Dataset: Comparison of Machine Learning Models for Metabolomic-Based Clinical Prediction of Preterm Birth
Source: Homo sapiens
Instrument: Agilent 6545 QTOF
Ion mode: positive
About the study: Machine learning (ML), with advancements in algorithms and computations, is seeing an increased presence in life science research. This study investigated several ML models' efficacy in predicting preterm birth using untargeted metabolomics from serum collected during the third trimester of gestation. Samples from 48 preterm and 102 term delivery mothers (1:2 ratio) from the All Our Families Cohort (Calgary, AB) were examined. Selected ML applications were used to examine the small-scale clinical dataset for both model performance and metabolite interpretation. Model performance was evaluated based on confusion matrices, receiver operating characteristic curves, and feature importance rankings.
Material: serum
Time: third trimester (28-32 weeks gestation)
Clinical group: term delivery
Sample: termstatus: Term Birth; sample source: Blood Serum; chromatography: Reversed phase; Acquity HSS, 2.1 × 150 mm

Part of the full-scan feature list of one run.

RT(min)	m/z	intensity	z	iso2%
2.22	155.001	1.0e3	-	-
2.22	139.036	1.0e3	-	-
2.23	157.047	3.0e3	-	-
2.23	247.049	1.0e3	-	-
2.23	99.044	9.4e2	-	-
2.24	267.133	6.6e2	-	-
2.26	171.063	2.5e3	-	-
2.27	168.046	1.3e3	-	-
2.27	204.123	6.9e2	-	-
2.27	112.530	4.6e2	-	-
2.28	228.066	5.0e2	-	-
2.29	228.969	7.3e2	-	-
2.30	247.129	5.3e2	-	-
2.31	216.196	5.8e2	-	-
2.32	164.920	8.5e2	-	-
2.32	214.077	4.4e2	-	-
2.33	91.505	5.5e2	-	-
2.34	155.068	5.0e2	-	-
2.34	203.089	4.8e2	-	-
2.35	214.118	6.3e2	-	-
2.36	149.020	5.7e2	-	-
2.38	164.032	8.4e2	-	-
2.41	229.104	6.1e2	-	-
2.43	130.086	2.9e3	-	-
2.43	247.105	5.6e2	-	-
2.43	157.096	2.9e3	-	-
2.43	195.082	2.1e3	-	-
2.43	111.092	1.8e3	-	-
2.45	367.149	5.0e2	-	-
2.46	136.075	9.2e2	-	-
2.47	163.034	1.1e3	-	-
2.47	158.087	4.8e2	-	-
2.47	209.092	3.1e3	1	-
2.47	169.047	2.7e3	-	-
2.47	138.091	2.4e3	-	-
2.47	168.063	1.2e3	-	-
2.47	152.068	1.2e3	-	-
2.47	224.090	6.3e2	-	-
2.48	202.144	1.3e3	-	-
2.48	215.053	5.9e2	-	-
2.48	94.065	4.9e2	-	-
2.48	305.085	1.0e3	-	-
2.50	227.186	1.0e3	-	-
2.53	185.079	1.3e3	-	-
2.53	172.096	8.0e2	-	-
2.53	226.104	5.4e2	-	-
2.53	198.112	4.8e2	-	-
2.55	243.083	1.7e3	-	-
2.55	77.039	1.1e3	-	-
2.55	149.059	3.2e3	1	-
2.55	225.123	8.2e2	-	-
2.56	188.068	2.6e3	1	-
2.56	471.230	1.5e3	-	-
2.56	95.049	1.3e3	-	-
2.56	283.165	1.0e3	-	-
2.56	93.070	9.7e2	-	-
2.56	282.119	9.1e2	-	-
2.56	167.068	6.2e2	-	-
2.56	118.065	5.8e2	-	-
2.56	211.057	5.6e2	-	-
2.57	210.050	2.3e3	-	-
2.57	119.072	7.6e2	-	-
2.57	250.038	6.6e2	-	-
2.57	296.080	6.3e2	-	-
2.57	273.094	6.2e2	-	-
2.57	91.054	1.8e3	-	-
2.57	324.160	1.1e3	-	-
2.57	102.046	7.3e2	-	-
2.57	350.120	4.8e2	-	-
2.58	105.070	7.6e2	-	-
2.59	310.127	1.8e3	-	-
2.59	98.060	5.6e2	-	-
2.60	92.536	2.0e3	-	-
2.61	189.043	2.6e3	-	-
2.61	87.081	1.2e3	-	-
2.61	265.154	6.8e2	-	-
2.61	113.049	6.2e2	-	-
2.62	118.047	1.8e3	-	-
2.62	221.089	5.3e2	-	-
2.63	199.058	3.2e3	-	-
2.64	104.008	6.0e2	-	-
2.65	90.028	7.7e2	-	-
2.66	227.089	3.0e3	-	-
2.66	203.053	1.4e3	-	-
2.66	221.126	7.8e2	-	-
2.66	99.003	5.0e2	-	-
2.66	184.028	7.0e2	-	-
2.67	173.081	9.4e2	-	-
2.68	96.960	4.7e2	-	-
2.68	216.054	4.7e2	-	-
2.69	114.092	1.6e3	-	-
2.69	285.178	2.2e3	-	-
2.69	158.118	8.7e2	-	-
2.70	90.091	2.8e3	-	-
2.70	204.123	8.2e2	-	-
2.71	239.077	1.0e3	-	-
2.71	261.059	1.6e3	-	-
2.71	106.041	7.3e2	-	-
2.73	192.063	3.2e3	-	-
2.73	170.081	5.2e2	-	-
